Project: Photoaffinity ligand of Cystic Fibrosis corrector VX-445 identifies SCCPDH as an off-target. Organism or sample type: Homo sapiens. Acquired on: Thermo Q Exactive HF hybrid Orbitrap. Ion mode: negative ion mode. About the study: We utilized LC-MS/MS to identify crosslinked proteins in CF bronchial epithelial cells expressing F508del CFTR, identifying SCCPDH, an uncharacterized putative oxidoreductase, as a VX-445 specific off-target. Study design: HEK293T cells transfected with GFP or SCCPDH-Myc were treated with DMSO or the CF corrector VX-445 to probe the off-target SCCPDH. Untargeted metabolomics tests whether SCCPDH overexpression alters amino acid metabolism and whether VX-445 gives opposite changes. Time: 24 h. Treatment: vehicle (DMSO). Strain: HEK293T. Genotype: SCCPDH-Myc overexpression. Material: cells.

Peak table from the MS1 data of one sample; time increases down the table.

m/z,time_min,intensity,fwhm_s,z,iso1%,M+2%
134.047,10.15,8.3e4,29,-,-,-
133.014,10.15,1.4e5,5,-,-,-
112.985,10.18,2.0e5,2,-,-,-
174.956,10.21,2.4e5,5,-,-,-
164.957,10.21,3.8e4,13,-,-,-
533.106,10.21,5.4e4,6,-,-,-
132.867,10.21,3.6e4,13,-,-,-
112.985,10.22,2.1e5,6,-,-,-
314.906,10.22,3.8e4,11,-,-,-
133.014,10.23,1.1e5,4,-,-,-
338.067,10.23,3.9e4,5,-,-,-
216.928,10.24,5.2e4,11,-,-,-
445.054,10.27,2.8e4,5,1,16,-
111.008,10.27,2.5e4,6,-,-,-
191.019,10.27,2.7e5,4,-,-,-
96.960,10.29,9.4e4,9,-,-,-
158.978,10.29,2.5e5,8,-,-,-
112.985,10.29,1.9e5,2,-,-,-
558.065,10.30,4.1e4,7,-,-,-
116.928,10.30,1.9e5,12,-,-,-
160.976,10.30,6.8e4,1,-,-,-
114.988,10.33,2.6e5,1,-,-,-
159.981,10.34,2.2e5,1,-,-,-
106.041,10.34,1.0e5,1,-,-,-
225.897,10.34,2.8e4,3,-,-,-
235.926,10.34,1.1e5,6,-,-,-
304.909,10.34,4.2e4,5,-,-,-
392.906,10.34,3.0e4,5,-,-,-
262.930,10.35,7.4e4,4,1,24,55
175.968,10.35,5.9e4,4,-,-,-
226.966,10.35,4.6e4,10,1,17,-
99.926,10.35,3.3e4,13,-,-,-
207.931,10.35,2.8e4,5,-,-,-
289.949,10.35,1.3e5,3,1,23,25
500.920,10.35,9.2e4,4,-,-,-
501.921,10.35,5.6e4,4,-,-,-
174.955,10.36,2.8e5,5,-,-,-
502.917,10.36,5.5e4,4,1,40,-
340.946,10.36,3.0e4,7,1,24,29
288.937,10.36,5.3e4,9,1,18,18
146.961,10.36,2.7e4,45,-,-,-
275.957,10.37,7.3e4,7,1,29,-
276.954,10.37,5.8e4,7,-,-,-
115.920,10.37,5.4e4,18,-,-,-
244.964,10.37,3.9e4,5,1,24,-
132.980,10.37,1.4e5,7,-,-,-
78.959,10.37,2.1e5,1,-,-,-
100.933,10.37,1.7e5,2,-,-,-
129.936,10.37,5.8e4,6,-,-,-
106.040,10.37,5.4e4,1,-,-,-
164.934,10.38,1.9e5,1,-,-,-
131.984,10.38,1.4e5,7,1,12,-
210.950,10.38,1.3e5,11,-,-,-
148.949,10.38,5.4e4,10,-,-,-
370.509,10.39,7.6e4,4,-,-,-
102.988,10.39,7.4e4,9,1,15,20
116.928,10.39,2.3e5,3,-,-,-
173.926,10.39,8.8e4,10,-,-,-
393.512,10.39,6.9e4,4,1,32,-
389.938,10.39,3.6e4,5,-,-,-
100.933,10.40,1.7e5,7,-,-,-
617.562,10.40,8.3e4,4,2,59,-
278.925,10.40,6.7e4,10,-,-,-
192.939,10.40,4.4e4,9,-,-,-
362.507,10.40,3.9e4,4,-,-,-
120.954,10.40,3.5e4,9,-,-,-
337.520,10.40,3.5e4,3,-,-,-
651.048,10.40,2.7e4,5,-,-,-
164.944,10.40,1.2e5,11,-,-,-
788.032,10.40,5.9e4,5,1,53,32
427.499,10.40,3.0e4,3,2,62,-
336.521,10.40,1.7e5,5,2,32,-
116.986,10.41,1.3e5,8,-,-,-
86.994,10.41,6.5e4,7,-,-,-
144.923,10.41,5.1e4,11,-,-,-
404.496,10.41,4.2e4,5,2,73,-
70.999,10.41,2.6e4,5,-,-,-
162.980,10.41,2.6e4,3,-,-,-
628.044,10.41,2.4e4,3,-,-,-
160.982,10.41,1.8e5,3,-,-,-
165.935,10.41,6.6e4,4,-,-,-
279.916,10.41,5.4e4,4,-,-,-
98.964,10.41,3.7e4,5,-,-,-
371.009,10.41,3.3e4,4,2,73,-
394.012,10.41,2.5e4,4,-,-,-
617.060,10.42,1.4e5,5,-,-,-
120.944,10.42,3.6e4,4,-,-,-
116.928,10.42,2.2e5,2,-,-,-
98.956,10.42,2.2e5,2,-,-,-
97.959,10.42,3.9e4,6,-,-,-
210.940,10.43,1.8e5,4,-,-,-
278.915,10.43,1.7e5,5,-,-,-
280.913,10.43,4.8e4,4,-,-,-
396.489,10.43,3.6e4,5,1,33,-
704.043,10.43,3.4e4,3,-,-,-
212.938,10.43,2.6e4,4,-,-,-
116.928,10.43,2.4e5,1,-,-,-
392.896,10.43,4.6e4,6,-,-,-
677.029,10.43,2.7e4,4,1,44,-
151.521,10.43,2.5e4,6,-,-,-
98.956,10.44,2.1e5,2,-,-,-
136.939,10.44,7.5e4,5,1,16,26
194.927,10.44,5.2e4,4,-,-,-
726.013,10.44,2.8e4,4,1,37,-
112.985,10.44,1.6e5,7,-,-,-
106.041,10.44,5.8e4,3,-,-,-
262.903,10.44,3.3e4,4,-,-,-
666.045,10.44,3.0e4,3,-,-,-
211.941,10.44,2.4e4,4,-,-,-
349.054,10.44,3.3e4,7,-,-,-
116.928,10.45,2.0e5,1,-,-,-
262.912,10.45,2.8e4,6,-,-,-
174.956,10.45,2.1e5,2,-,-,-
89.024,10.46,2.5e5,2,-,-,-
158.975,10.47,3.8e4,3,-,-,-
89.024,10.48,2.7e5,1,-,-,-
78.959,10.49,2.2e5,4,-,-,-
248.078,10.49,3.8e4,15,-,-,-
112.985,10.50,1.5e5,3,-,-,-
202.072,10.51,2.8e4,14,-,-,-
89.024,10.51,2.4e5,2,-,-,-
89.024,10.57,2.3e5,9,-,-,-
112.985,10.57,1.7e5,5,-,-,-
91.030,10.57,2.5e4,9,-,-,-
174.956,10.58,2.4e5,7,-,-,-
259.023,10.58,2.1e5,7,1,6,2
132.867,10.58,3.3e4,8,-,-,-
232.932,10.61,2.7e4,16,-,-,-
160.976,10.61,9.8e4,5,-,-,-
96.960,10.62,2.3e5,2,-,-,-
116.928,10.62,1.6e5,6,-,-,-
191.019,10.63,1.0e5,4,-,-,-
78.959,10.65,2.2e5,8,-,-,-
112.985,10.65,1.8e5,4,-,-,-
132.867,10.65,3.7e4,21,-,-,-
95.025,10.65,3.2e4,66,-,-,-
104.025,10.66,3.9e4,41,-,-,-
134.047,10.66,5.9e4,6,-,-,-
107.025,10.66,4.3e4,15,-,-,-
112.985,10.67,1.9e5,2,-,-,-
191.019,10.68,1.6e5,3,-,-,-
78.959,10.69,2.2e5,1,-,-,-
241.060,10.69,3.1e4,33,-,-,-
89.024,10.70,2.4e5,3,-,-,-
587.031,10.75,5.2e4,7,1,15,-
78.959,10.75,2.4e5,21,-,-,-
89.024,10.76,2.6e5,18,-,-,-
685.010,10.76,3.1e4,8,-,-,-
425.081,10.76,1.1e5,6,1,14,11
196.894,10.76,4.6e4,22,-,-,-
106.041,10.77,5.7e4,6,-,-,-
90.010,10.77,5.8e4,51,-,-,-
350.103,10.77,3.0e4,6,-,-,-
134.047,10.78,5.7e4,10,-,-,-
111.008,10.78,3.9e4,12,-,-,-
112.985,10.78,1.9e5,1,-,-,-
231.932,10.78,6.0e4,25,-,-,-
133.014,10.82,4.5e4,15,-,-,-
112.985,10.85,1.8e5,7,-,-,-
536.070,10.85,3.3e4,6,1,20,-
116.928,10.85,1.3e5,2,-,-,-
91.030,10.87,2.7e4,15,-,-,-
216.928,10.87,2.9e4,12,-,-,-
116.928,10.89,1.4e5,4,-,-,-
164.956,10.89,3.0e4,28,-,-,-
91.030,10.89,2.8e4,7,-,-,-
176.935,10.90,2.5e4,29,-,-,-
353.005,10.94,8.3e4,6,-,-,-
588.076,10.94,1.5e5,5,1,16,-
194.946,10.94,4.6e4,29,-,-,-
195.051,10.95,3.9e4,30,-,-,-
133.014,10.95,5.0e4,13,-,-,-
524.940,10.96,3.4e4,35,-,-,-
633.128,10.96,4.1e4,6,1,20,-
426.023,10.97,2.1e5,47,-,-,-
111.008,10.97,5.4e4,7,-,-,-
709.124,10.97,3.1e4,6,1,26,-
116.928,10.99,1.6e5,11,-,-,-
115.920,10.99,3.5e4,49,-,-,-
158.978,10.99,1.3e5,5,-,-,-
402.995,10.99,7.2e4,34,-,-,-
112.985,11.01,1.8e5,8,-,-,-
146.961,11.02,6.2e4,18,-,-,-
111.008,11.02,4.2e4,4,-,-,-
91.030,11.02,2.6e4,6,-,-,-
92.996,11.04,2.8e4,9,-,-,-
89.025,11.05,2.4e5,1,-,-,-
78.959,11.05,2.0e5,3,-,-,-
146.961,11.08,1.3e5,3,-,-,-
78.959,11.09,2.1e5,6,-,-,-
116.928,11.11,1.2e5,3,-,-,-
175.959,11.11,1.0e5,2,-,-,-
176.960,11.11,3.9e4,2,-,-,-
178.949,11.12,7.9e4,2,-,-,-
107.025,11.12,4.5e4,19,-,-,-
176.960,11.13,4.6e4,2,-,-,-
112.985,11.13,1.7e5,3,-,-,-
175.959,11.13,1.3e5,2,-,-,-
178.949,11.15,9.5e4,2,-,-,-
176.960,11.15,5.5e4,9,-,-,-
